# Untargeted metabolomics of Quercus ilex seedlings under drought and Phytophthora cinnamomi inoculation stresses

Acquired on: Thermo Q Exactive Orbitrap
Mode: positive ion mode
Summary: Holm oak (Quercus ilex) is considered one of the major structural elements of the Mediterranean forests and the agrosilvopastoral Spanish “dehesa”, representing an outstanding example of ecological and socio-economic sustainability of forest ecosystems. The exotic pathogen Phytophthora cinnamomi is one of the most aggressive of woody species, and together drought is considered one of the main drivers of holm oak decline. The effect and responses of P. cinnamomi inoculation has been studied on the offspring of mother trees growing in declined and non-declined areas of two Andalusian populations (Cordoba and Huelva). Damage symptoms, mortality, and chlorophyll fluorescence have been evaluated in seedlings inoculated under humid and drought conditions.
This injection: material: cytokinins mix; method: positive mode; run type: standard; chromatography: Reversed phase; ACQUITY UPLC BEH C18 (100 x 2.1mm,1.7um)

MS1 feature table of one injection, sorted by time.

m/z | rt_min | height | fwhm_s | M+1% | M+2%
268.9666 | 1.94 | 8.7e4 | 32 | - | -
176.9612 | 1.96 | 2.1e5 | 120 | - | -
151.9650 | 1.97 | 9.9e4 | 55 | - | -
416.8723 | 1.97 | 8.4e4 | 3 | - | -
271.9090 | 1.97 | 7.9e4 | 7 | - | -
130.9648 | 1.98 | 4.6e5 | 6 | - | -
154.9415 | 1.98 | 3.6e5 | 159 | - | -
163.0501 | 1.98 | 2.0e5 | 273 | - | -
255.2315 | 1.98 | 1.4e5 | 158 | - | -
222.9745 | 1.98 | 1.2e5 | 112 | - | -
110.0086 | 1.98 | 1.1e5 | 100 | - | -
291.0861 | 1.98 | 9.8e4 | 11 | - | -
103.1309 | 1.98 | 8.4e4 | 11 | - | -
184.9295 | 1.98 | 7.6e4 | 7 | - | -
118.9425 | 2.00 | 5.3e5 | 139 | - | -
135.9452 | 2.01 | 6.9e5 | 114 | - | -
162.9912 | 2.01 | 4.2e5 | 12 | - | -
81.0697 | 2.01 | 1.1e5 | 152 | - | -
216.9956 | 2.01 | 9.7e4 | 62 | - | -
97.0647 | 2.01 | 9.6e4 | 25 | - | -
120.9807 | 2.03 | 1.2e6 | 187 | - | -
117.9796 | 2.03 | 6.1e5 | 144 | - | -
147.9655 | 2.03 | 6.1e5 | 129 | - | -
108.9581 | 2.03 | 4.4e5 | 129 | - | -
132.1018 | 2.03 | 8.8e4 | 21 | - | -
72.0806 | 2.03 | 8.2e4 | 24 | - | -
227.9318 | 2.04 | 2.2e5 | 152 | - | -
157.1221 | 2.04 | 1.2e5 | 155 | - | -
543.8030 | 2.04 | 9.9e4 | 67 | - | -
158.0267 | 2.04 | 8.0e4 | 31 | - | -
120.0443 | 2.04 | 7.7e4 | 10 | - | -
219.9428 | 2.05 | 1.4e5 | 132 | - | -
153.9557 | 2.07 | 3.3e5 | 114 | - | -
170.9900 | 2.07 | 9.2e4 | 12 | - | -
159.9819 | 2.07 | 8.2e4 | 7 | - | -
163.9401 | 2.08 | 3.3e5 | 112 | - | -
107.0490 | 2.08 | 1.9e5 | 161 | - | -
163.9871 | 2.08 | 1.1e5 | 13 | - | -
239.1486 | 2.08 | 1.1e5 | 35 | - | -
93.0546 | 2.08 | 8.8e4 | 7 | - | -
596.7143 | 2.08 | 8.7e4 | 7 | - | -
174.9754 | 2.09 | 9.6e4 | 30 | - | -
118.9672 | 2.11 | 5.0e5 | 178 | - | -
154.0442 | 2.11 | 3.9e5 | 209 | - | -
204.0078 | 2.11 | 1.1e5 | 10 | - | -
179.9777 | 2.12 | 1.1e5 | 20 | - | -
95.0853 | 2.12 | 7.2e4 | 7 | - | -
127.0500 | 2.14 | 1.0e5 | 57 | - | -
132.9980 | 2.14 | 1.0e5 | 48 | - | -
194.0739 | 2.14 | 8.0e4 | 7 | - | -
135.9562 | 2.15 | 1.0e5 | 42 | - | -
76.0392 | 2.15 | 9.2e4 | 4 | - | -
178.9635 | 2.15 | 7.4e4 | 5 | - | -
100.0756 | 2.15 | 6.8e4 | 4 | - | -
379.8755 | 2.16 | 8.3e4 | 20 | - | -
311.9361 | 2.16 | 8.3e4 | 7 | - | -
136.0617 | 2.18 | 9.3e4 | 48 | - | -
197.1172 | 2.18 | 8.3e4 | 7 | - | -
163.9830 | 2.19 | 1.9e5 | 50 | - | -
164.9727 | 2.19 | 1.3e5 | 18 | - | -
225.1483 | 2.20 | 8.4e4 | 25 | - | -
171.0286 | 2.22 | 1.7e5 | 22 | - | -
175.9603 | 2.22 | 1.6e5 | 124 | - | -
163.9866 | 2.22 | 1.1e5 | 25 | - | -
234.9075 | 2.22 | 8.0e4 | 5 | - | -
181.0860 | 2.22 | 7.8e4 | 7 | - | -
170.9732 | 2.22 | 7.2e4 | 5 | - | -
167.0703 | 2.23 | 1.2e5 | 131 | - | -
121.0283 | 2.23 | 1.0e5 | 12 | - | -
130.9649 | 2.24 | 5.8e5 | 19 | - | -
327.8494 | 2.24 | 9.9e4 | 54 | - | -
120.0443 | 2.26 | 8.0e4 | 7 | - | -
245.9486 | 2.27 | 3.6e5 | 132 | - | -
137.1324 | 2.27 | 1.0e5 | 44 | - | -
174.9887 | 2.29 | 8.7e4 | 12 | - | -
181.0017 | 2.29 | 7.6e4 | 7 | - | -
218.9574 | 2.30 | 1.2e5 | 145 | - | -
173.1170 | 2.30 | 9.1e4 | 7 | - | -
170.9899 | 2.31 | 8.7e4 | 5 | - | -
162.9913 | 2.33 | 4.8e5 | 16 | - | -
99.4519 | 2.33 | 1.6e5 | 7 | - | -
149.0961 | 2.33 | 1.2e5 | 18 | - | -
176.9884 | 2.33 | 8.9e4 | 6 | - | -
126.9713 | 2.34 | 5.7e5 | 123 | - | -
195.9302 | 2.34 | 1.5e5 | 167 | - | -
103.0752 | 2.34 | 1.0e5 | 21 | - | -
204.0078 | 2.35 | 9.6e4 | 13 | - | -
132.9981 | 2.35 | 8.8e4 | 16 | - | -
187.1326 | 2.35 | 7.4e4 | 8 | - | -
271.9090 | 2.38 | 9.0e4 | 20 | - | -
125.9861 | 2.40 | 6.9e5 | 84 | - | -
130.9648 | 2.40 | 5.2e5 | 11 | - | -
196.0069 | 2.40 | 9.2e4 | 7 | - | -
159.9818 | 2.40 | 8.4e4 | 4 | - | -
225.9428 | 2.40 | 7.7e4 | 9 | - | -
416.8723 | 2.41 | 9.2e4 | 7 | - | -
107.0282 | 2.41 | 8.5e4 | 12 | - | -
268.9666 | 2.42 | 9.1e4 | 44 | - | -
137.0960 | 2.42 | 8.9e4 | 21 | - | -
197.1172 | 2.42 | 8.4e4 | 17 | - | -
148.9756 | 2.45 | 6.0e5 | 213 | - | -
98.5202 | 2.45 | 1.8e5 | 14 | - | -
199.1691 | 2.45 | 1.1e5 | 39 | - | -
162.9912 | 2.46 | 6.0e5 | 12 | - | -
98.9885 | 2.46 | 1.2e5 | 8 | - | -
215.9368 | 2.46 | 9.8e4 | 14 | - | -
185.9372 | 2.46 | 7.9e4 | 9 | - | -
133.1011 | 2.48 | 8.5e4 | 34 | - | -
152.0471 | 2.51 | 1.3e6 | 306 | - | -
144.9479 | 2.51 | 8.4e4 | 13 | - | -
136.0617 | 2.51 | 8.0e4 | 11 | - | -
327.9039 | 2.53 | 9.9e4 | 43 | - | -
162.9845 | 2.53 | 9.2e4 | 11 | - | -
125.9861 | 2.55 | 7.0e5 | 9 | - | -
167.0317 | 2.55 | 7.4e4 | 12 | - | -
275.8782 | 2.56 | 7.6e4 | 7 | - | -
171.0283 | 2.57 | 1.2e5 | 7 | - | -
193.9299 | 2.59 | 8.3e4 | 11 | - | -
167.9634 | 2.59 | 8.2e4 | 6 | - | -
119.0895 | 2.61 | 4.0e5 | 326 | - | -
171.0280 | 2.63 | 1.1e5 | 14 | - | -
95.0853 | 2.63 | 1.0e5 | 12 | - | -
148.0967 | 2.63 | 9.4e4 | 21 | - | -
230.9354 | 2.63 | 8.5e4 | 21 | - | -
164.9725 | 2.64 | 1.6e5 | 17 | - | -
228.2320 | 2.64 | 8.1e4 | 16 | - | -
98.5208 | 2.66 | 1.9e5 | 12 | - | -
72.0806 | 2.66 | 1.1e5 | 45 | - | -
132.1018 | 2.66 | 1.0e5 | 21 | - | -
127.0752 | 2.67 | 2.0e5 | 12 | - | -
199.1692 | 2.67 | 9.2e4 | 17 | - | -
197.1172 | 2.67 | 8.8e4 | 11 | - | -
76.0392 | 2.67 | 8.8e4 | 14 | - | -
182.9873 | 2.67 | 8.5e4 | 6 | - | -
181.1221 | 2.67 | 8.3e4 | 10 | - | -
157.0833 | 2.68 | 4.0e5 | 8 | - | -
178.1224 | 2.68 | 2.7e5 | 120 | - | -
210.1123 | 2.68 | 1.3e5 | 114 | - | -
100.0756 | 2.68 | 9.6e4 | 15 | - | -
89.9397 | 2.68 | 9.2e4 | 7 | - | -
162.9912 | 2.71 | 7.6e5 | 9 | - | -
173.9613 | 2.71 | 8.4e4 | 20 | - | -
127.1116 | 2.72 | 1.2e5 | 95 | - | -
114.0548 | 2.72 | 9.7e4 | 15 | - | -
275.9329 | 2.74 | 1.0e5 | 23 | - | -
99.4508 | 2.75 | 1.9e5 | 31 | - | -
130.9649 | 2.77 | 6.2e5 | 17 | - | -
126.0421 | 2.77 | 9.9e4 | 7 | - | -
171.1378 | 2.77 | 9.6e4 | 23 | - | -
220.1190 | 2.78 | 5.0e5 | 10 | - | -
112.0391 | 2.78 | 1.1e5 | 21 | - | -
98.9885 | 2.78 | 9.3e4 | 10 | - | -
413.2659 | 2.78 | 8.3e4 | 12 | - | -
217.0318 | 2.78 | 7.9e4 | 5 | - | -
149.0961 | 2.79 | 9.3e4 | 12 | - | -
103.0752 | 2.79 | 8.6e4 | 20 | - | -
102.0091 | 2.79 | 8.1e4 | 7 | - | -
284.9065 | 2.79 | 7.4e4 | 9 | - | -
267.1701 | 2.81 | 1.2e5 | 27 | - | -
425.8264 | 2.81 | 7.9e4 | 7 | - | -
231.0837 | 2.82 | 1.0e5 | 5 | - | -
343.3388 | 2.82 | 1.0e5 | 33 | - | -
175.9604 | 2.82 | 8.2e4 | 9 | - | -
127.0752 | 2.83 | 2.0e5 | 12 | - | -
208.1331 | 2.83 | 1.4e5 | 30 | - | -
108.0807 | 2.83 | 8.8e4 | 11 | - | -
297.9204 | 2.83 | 8.3e4 | 11 | - | -
192.1380 | 2.85 | 3.3e5 | 34 | - | -
163.9833 | 2.85 | 2.0e5 | 12 | - | -
149.9717 | 2.85 | 2.0e5 | 278 | - | -
122.0599 | 2.85 | 9.9e4 | 30 | - | -
103.0057 | 2.85 | 9.3e4 | 24 | - | -
171.0277 | 2.88 | 1.3e5 | 15 | - | -
167.0309 | 2.89 | 9.8e4 | 4 | - | -
102.0091 | 2.89 | 7.4e4 | 5 | - | -
122.0963 | 2.90 | 1.1e5 | 39 | - | -
173.9613 | 2.90 | 9.2e4 | 15 | - | -
210.0971 | 2.92 | 8.7e4 | 21 | - | -
206.1023 | 2.92 | 8.0e4 | 12 | - | -
190.0005 | 2.92 | 7.5e4 | 8 | - | -
111.0552 | 2.93 | 1.0e5 | 50 | - | -
167.0703 | 2.93 | 1.0e5 | 18 | - | -
228.2320 | 2.93 | 8.1e4 | 6 | - | -
158.9636 | 2.98 | 2.0e5 | 14 | - | -
191.0548 | 2.98 | 7.5e4 | 8 | - | -
157.0833 | 3.00 | 1.2e6 | 7 | - | -
89.1071 | 3.00 | 1.4e5 | 142 | - | -
180.1592 | 3.00 | 1.4e5 | 7 | - | -
162.9587 | 3.00 | 1.1e5 | 19 | - | -
187.1326 | 3.00 | 9.9e4 | 18 | - | -
158.0268 | 3.00 | 9.2e4 | 6 | - | -
240.9250 | 3.00 | 9.1e4 | 17 | - | -
148.0968 | 3.00 | 8.6e4 | 15 | - | -
137.1324 | 3.00 | 8.4e4 | 23 | - | -
114.0548 | 3.00 | 7.2e4 | 7 | - | -
145.9898 | 3.01 | 6.6e5 | 366 | - | -
122.9737 | 3.03 | 1.1e6 | 204 | - | -
467.8080 | 3.03 | 1.4e5 | 131 | - | -
98.9875 | 3.04 | 2.2e5 | 5 | - | -
175.9967 | 3.04 | 2.1e5 | 181 | - | -
184.9295 | 3.04 | 1.4e5 | 66 | - | -
379.8755 | 3.04 | 1.3e5 | 45 | - | -
309.2269 | 3.04 | 1.2e5 | 154 | - | -
173.1171 | 3.04 | 1.0e5 | 13 | - | -
147.9519 | 3.05 | 1.3e5 | 145 | - | -
146.0599 | 3.05 | 1.1e5 | 76 | - | -
153.0545 | 3.07 | 4.4e5 | 255 | - | -
218.1037 | 3.07 | 2.8e5 | 6 | - | -
147.0137 | 3.07 | 1.9e5 | 274 | - | -
102.9475 | 3.07 | 1.7e5 | 248 | - | -
153.0070 | 3.07 | 1.7e5 | 33 | - | -
202.1801 | 3.07 | 1.7e5 | 34 | - | -
311.9359 | 3.07 | 1.5e5 | 47 | - | -
213.9526 | 3.07 | 1.5e5 | 47 | - | -
200.0919 | 3.07 | 1.2e5 | 5 | - | -
204.0077 | 3.07 | 1.1e5 | 25 | - | -
109.9669 | 3.07 | 8.9e4 | 21 | - | -
222.6861 | 3.08 | 4.3e5 | 4 | - | -
213.9588 | 3.08 | 4.0e5 | 190 | - | -
259.9643 | 3.08 | 4.0e5 | 132 | - | -
113.0595 | 3.08 | 3.6e5 | 347 | - | -
252.9183 | 3.08 | 3.0e5 | 150 | - | -
236.1142 | 3.08 | 2.1e5 | 6 | - | -
371.1009 | 3.08 | 1.6e5 | 17 | - | -
88.9523 | 3.08 | 1.6e5 | 20 | - | -
119.0854 | 3.08 | 1.6e5 | 213 | - | -
94.0650 | 3.08 | 1.5e5 | 102 | - | -
103.0752 | 3.08 | 1.4e5 | 6 | - | -
206.9539 | 3.08 | 1.4e5 | 5 | - | -
154.9643 | 3.08 | 1.4e5 | 131 | - | -
99.4508 | 3.08 | 1.3e5 | 25 | - | -
105.9638 | 3.08 | 1.3e5 | 34 | - | -
133.0647 | 3.08 | 1.2e5 | 94 | - | -
119.0350 | 3.09 | 1.2e6 | 4 | - | -
217.1045 | 3.09 | 8.0e5 | 29 | - | -
219.5763 | 3.09 | 5.1e5 | 4 | - | -
225.1481 | 3.09 | 1.9e5 | 13 | - | -
216.0856 | 3.09 | 1.6e5 | 29 | - | -
132.1018 | 3.09 | 1.4e5 | 43 | - | -
199.1691 | 3.09 | 1.4e5 | 47 | - | -
185.9373 | 3.09 | 1.3e5 | 54 | - | -
88.9909 | 3.09 | 1.1e5 | 10 | - | -
221.7123 | 3.11 | 7.2e5 | 5 | - | -
218.5436 | 3.11 | 7.0e5 | 6 | - | -
175.0254 | 3.11 | 5.6e5 | 208 | - | -
195.1228 | 3.11 | 5.5e5 | 43 | - | -
198.9850 | 3.11 | 5.4e5 | 387 | - | -
267.1701 | 3.11 | 4.9e5 | 18 | - | -
240.1802 | 3.11 | 3.1e5 | 34 | - | -
171.0652 | 3.11 | 3.0e5 | 6 | - | -
233.9584 | 3.11 | 2.9e5 | 15 | - | -
160.9597 | 3.11 | 2.7e5 | 14 | - | -
120.0427 | 3.11 | 2.6e5 | 5 | - | -
264.1258 | 3.11 | 2.6e5 | 7 | - | -
109.0507 | 3.11 | 2.5e5 | 5 | - | -
231.9694 | 3.11 | 2.4e5 | 207 | - | -
209.0808 | 3.11 | 2.3e5 | 15 | - | -
232.9734 | 3.11 | 2.1e5 | 18 | - | -
258.0745 | 3.11 | 2.1e5 | 6 | - | -
231.0834 | 3.11 | 2.0e5 | 19 | - | -
130.0862 | 3.11 | 1.8e5 | 218 | - | -
151.0612 | 3.11 | 1.8e5 | 5 | - | -
79.0752 | 3.11 | 1.6e5 | 6 | - | -
137.0457 | 3.11 | 1.4e5 | 5 | - | -
100.9566 | 3.11 | 1.2e5 | 52 | - | -
218.5403 | 3.12 | 7.9e5 | 6 | - | -
318.0961 | 3.12 | 7.7e5 | 6 | - | -
337.1978 | 3.12 | 7.2e5 | 7 | - | -
340.0777 | 3.12 | 5.6e5 | 6 | - | -
149.0693 | 3.12 | 4.9e5 | 6 | - | -
222.6828 | 3.12 | 4.6e5 | 4 | - | -
371.1591 | 3.12 | 4.3e5 | 6 | - | -
135.0536 | 3.12 | 3.3e5 | 5 | - | -
207.0862 | 3.12 | 3.3e5 | 484 | - | -
223.0634 | 3.12 | 2.1e5 | 7 | - | -
220.5743 | 3.12 | 2.1e5 | 5 | - | -
250.1290 | 3.12 | 2.1e5 | 4 | - | -
114.0548 | 3.12 | 2.0e5 | 7 | - | -
155.0703 | 3.12 | 2.0e5 | 71 | - | -
217.0320 | 3.12 | 1.9e5 | 18 | - | -
91.4481 | 3.12 | 1.9e5 | 5 | - | -
182.9908 | 3.12 | 1.7e5 | 121 | - | -
100.0756 | 3.12 | 1.6e5 | 80 | - | -
427.4326 | 3.12 | 1.4e5 | 256 | - | -
181.1221 | 3.12 | 1.1e5 | 15 | - | -
222.1340 | 3.13 | 4.9e5 | 3 | - | -
106.9635 | 3.13 | 1.8e5 | 224 | - | -
167.0704 | 3.13 | 1.4e5 | 16 | - | -
81.0697 | 3.13 | 1.2e5 | 36 | - | -
206.1401 | 3.15 | 1.0e6 | 6 | - | -
111.0231 | 3.15 | 8.9e5 | 50 | - | -
181.0830 | 3.15 | 6.7e5 | 5 | - | -
141.0909 | 3.15 | 3.8e5 | 7 | - | -
203.0161 | 3.15 | 2.2e5 | 244 | - | -
120.0196 | 3.15 | 2.0e5 | 247 | - | -
430.8616 | 3.15 | 1.5e5 | 154 | - | -
137.0293 | 3.15 | 1.5e5 | 204 | - | -
135.9453 | 3.15 | 1.3e5 | 8 | - | -
208.1553 | 3.16 | 2.5e5 | 9 | - | -
123.0439 | 3.16 | 2.2e5 | 113 | - | -
144.0654 | 3.16 | 1.7e5 | 305 | - | -
236.9903 | 3.16 | 1.1e5 | 47 | - | -
213.9408 | 3.16 | 1.0e5 | 21 | - | -
241.9357 | 3.17 | 1.1e5 | 15 | - | -
127.0752 | 3.24 | 2.0e5 | 18 | - | -
209.0807 | 3.28 | 1.3e5 | 10 | - | -
112.0391 | 3.28 | 8.7e4 | 10 | - | -
236.1140 | 3.30 | 5.2e5 | 4 | - | -
296.1352 | 3.30 | 2.8e5 | 4 | - | -
147.0440 | 3.30 | 9.7e4 | 21 | - | -
121.0283 | 3.30 | 8.5e4 | 6 | - | -
133.1011 | 3.30 | 7.1e4 | 6 | - | -
157.0833 | 3.31 | 9.7e5 | 5 | - | -
135.1014 | 3.31 | 3.5e5 | 5 | - | -
180.1592 | 3.31 | 1.5e5 | 3 | - | -
174.0286 | 3.32 | 5.0e5 | 283 | - | -
163.9835 | 3.32 | 1.8e5 | 4 | - | -
171.0257 | 3.32 | 1.0e5 | 16 | - | -
100.9566 | 3.32 | 9.0e4 | 12 | - | -
95.0490 | 3.34 | 1.2e5 | 49 | - | -
186.0116 | 3.34 | 8.8e4 | 6 | - | -
103.1309 | 3.34 | 8.4e4 | 10 | - | -
190.9892 | 3.35 | 1.7e5 | 12 | - | -
158.0268 | 3.35 | 9.2e4 | 5 | - | -
167.9636 | 3.35 | 8.3e4 | 17 | - | -
117.9710 | 3.37 | 4.2e5 | 334 | - | -
107.9714 | 3.37 | 1.8e5 | 224 | - | -
311.9361 | 3.37 | 1.7e5 | 131 | - | -
178.9956 | 3.37 | 1.3e5 | 51 | - | -
210.1124 | 3.37 | 1.2e5 | 48 | - | -
176.0916 | 3.37 | 1.0e5 | 25 | - | -
229.0680 | 3.37 | 8.9e4 | 6 | - | -
81.0334 | 3.37 | 8.3e4 | 7 | - | -
160.9900 | 3.37 | 7.9e4 | 12 | - | -
127.0750 | 3.38 | 1.9e5 | 8 | - | -
379.8754 | 3.41 | 1.4e5 | 50 | - | -
159.9901 | 3.41 | 9.3e4 | 7 | - | -
346.8910 | 3.41 | 8.9e4 | 11 | - | -
185.0123 | 3.41 | 8.5e4 | 12 | - | -
216.0854 | 3.41 | 8.1e4 | 11 | - | -
204.9785 | 3.41 | 8.1e4 | 7 | - | -
149.0960 | 3.42 | 1.0e5 | 19 | - | -
114.0913 | 3.45 | 1.2e6 | 5 | - | -
136.0735 | 3.45 | 1.5e5 | 5 | - | -
127.0749 | 3.46 | 2.1e5 | 7 | - | -
104.0704 | 3.48 | 1.2e5 | 48 | - | -
129.0180 | 3.48 | 1.0e5 | 44 | - | -
208.1331 | 3.48 | 1.0e5 | 11 | - | -
173.1171 | 3.48 | 9.0e4 | 16 | - | -
175.9772 | 3.48 | 7.4e4 | 7 | - | -
167.0308 | 3.49 | 1.0e5 | 44 | - | -
197.1172 | 3.49 | 7.8e4 | 10 | - | -
167.0705 | 3.50 | 9.3e4 | 28 | - | -
163.9834 | 3.52 | 1.9e5 | 9 | - | -
160.9900 | 3.52 | 8.8e4 | 5 | - | -
112.0391 | 3.52 | 8.3e4 | 21 | - | -
291.0861 | 3.53 | 2.4e5 | 60 | - | -
127.0750 | 3.53 | 1.9e5 | 12 | - | -
392.2874 | 3.53 | 1.1e5 | 48 | - | -
149.0230 | 3.54 | 2.9e5 | 4 | - | -
134.0392 | 3.54 | 1.0e5 | 15 | - | -
173.9613 | 3.54 | 9.4e4 | 13 | - | -
162.9913 | 3.56 | 1.3e6 | 51 | - | -
158.0027 | 3.56 | 9.6e4 | 14 | - | -
88.9523 | 3.58 | 1.1e5 | 21 | - | -
194.0739 | 3.58 | 9.1e4 | 9 | - | -
149.0960 | 3.58 | 8.1e4 | 6 | - | -
164.9725 | 3.60 | 1.9e5 | 40 | - | -
190.9891 | 3.60 | 1.4e5 | 58 | - | -
275.1099 | 3.60 | 1.0e5 | 17 | - | -
116.9901 | 3.60 | 9.7e4 | 21 | - | -
113.0708 | 3.60 | 9.2e4 | 14 | - | -
165.0756 | 3.61 | 4.5e5 | 466 | - | -
99.4509 | 3.61 | 1.5e5 | 71 | - | -
209.0810 | 3.61 | 1.4e5 | 41 | - | -
199.0109 | 3.61 | 8.8e4 | 11 | - | -
169.0468 | 3.61 | 7.7e4 | 8 | - | -
122.0599 | 3.63 | 1.2e5 | 48 | - | -
229.0680 | 3.63 | 9.8e4 | 29 | - | -
346.8909 | 3.63 | 9.5e4 | 6 | - | -
190.0006 | 3.63 | 9.4e4 | 24 | - | -
213.9408 | 3.63 | 9.1e4 | 7 | - | -
250.9564 | 3.63 | 8.6e4 | 7 | - | -
228.2320 | 3.63 | 8.5e4 | 7 | - | -
259.1472 | 3.63 | 8.3e4 | 19 | - | -
114.0549 | 3.63 | 8.2e4 | 16 | - | -
80.9734 | 3.64 | 1.3e5 | 61 | - | -
97.0647 | 3.64 | 1.1e5 | 79 | - | -
200.0929 | 3.64 | 8.7e4 | 8 | - | -
176.0916 | 3.65 | 9.9e4 | 24 | - | -
262.1339 | 3.65 | 8.9e4 | 8 | - | -
251.9091 | 3.65 | 8.0e4 | 16 | - | -
149.0231 | 3.67 | 2.9e5 | 8 | - | -
169.0496 | 3.67 | 2.1e5 | 19 | - | -
256.1752 | 3.67 | 2.1e5 | 24 | - | -
149.0444 | 3.67 | 1.0e5 | 11 | - | -
81.0334 | 3.67 | 8.9e4 | 15 | - | -
171.1378 | 3.68 | 8.5e4 | 13 | - | -
261.1307 | 3.69 | 8.5e5 | 23 | - | -
284.2066 | 3.69 | 4.1e5 | 11 | - | -
